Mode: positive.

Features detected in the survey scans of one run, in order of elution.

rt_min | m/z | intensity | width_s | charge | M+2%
6.33 | 182.990 | 1.8e1 | 5 | - | -
6.33 | 241.885 | 1.1e1 | 4 | - | -
6.33 | 140.996 | 3.0e0 | 4 | - | -
6.33 | 185.985 | 1.5e1 | 4 | - | -
6.33 | 100.507 | 1.0e1 | 5 | - | -
6.33 | 117.957 | 6.1e0 | 3 | - | -
6.35 | 102.012 | 7.1e0 | 6 | - | -
6.36 | 128.954 | 4.2e1 | 5 | - | -
6.36 | 208.953 | 6.1e0 | 6 | - | -
6.36 | 155.972 | 5.1e0 | 2 | - | -
6.37 | 102.946 | 3.0e0 | 3 | - | -
6.38 | 171.990 | 1.0e1 | 5 | - | -
6.38 | 557.172 | 2.4e1 | 4 | - | -
6.38 | 185.989 | 1.4e1 | 6 | - | -
6.38 | 169.977 | 1.0e1 | 5 | - | -
6.38 | 114.973 | 7.9e0 | 10 | - | -
6.38 | 130.007 | 7.1e0 | 3 | - | -
6.38 | 107.072 | 5.6e0 | 6 | - | -
6.39 | 115.970 | 1.1e1 | 4 | - | -
6.39 | 113.015 | 5.1e0 | 3 | - | -
6.39 | 548.303 | 4.1e0 | 3 | - | -
6.40 | 796.249 | 1.4e1 | 4 | - | -
6.41 | 139.994 | 1.0e1 | 3 | - | -
6.42 | 241.892 | 7.1e0 | 4 | - | -
6.42 | 107.077 | 5.5e0 | 6 | - | -
6.44 | 112.520 | 5.8e0 | 6 | - | -
6.44 | 159.125 | 5.1e0 | 4 | - | -
6.44 | 287.061 | 4.1e0 | 3 | - | -
6.44 | 201.012 | 2.6e1 | 5 | - | -
6.44 | 100.512 | 1.6e1 | 5 | - | -
6.44 | 149.955 | 1.0e1 | 3 | - | -
6.44 | 101.064 | 3.0e0 | 6 | - | -
6.46 | 117.960 | 9.1e0 | 5 | - | -
6.46 | 102.129 | 3.0e0 | 2 | - | -
6.47 | 823.354 | 8.1e0 | 3 | - | -
6.47 | 208.948 | 6.1e0 | 8 | - | -
6.48 | 143.049 | 7.2e0 | 2 | - | -
6.48 | 258.885 | 7.1e0 | 7 | - | -
6.49 | 184.988 | 7.2e0 | 4 | - | -
6.49 | 149.036 | 6.1e0 | 4 | - | -
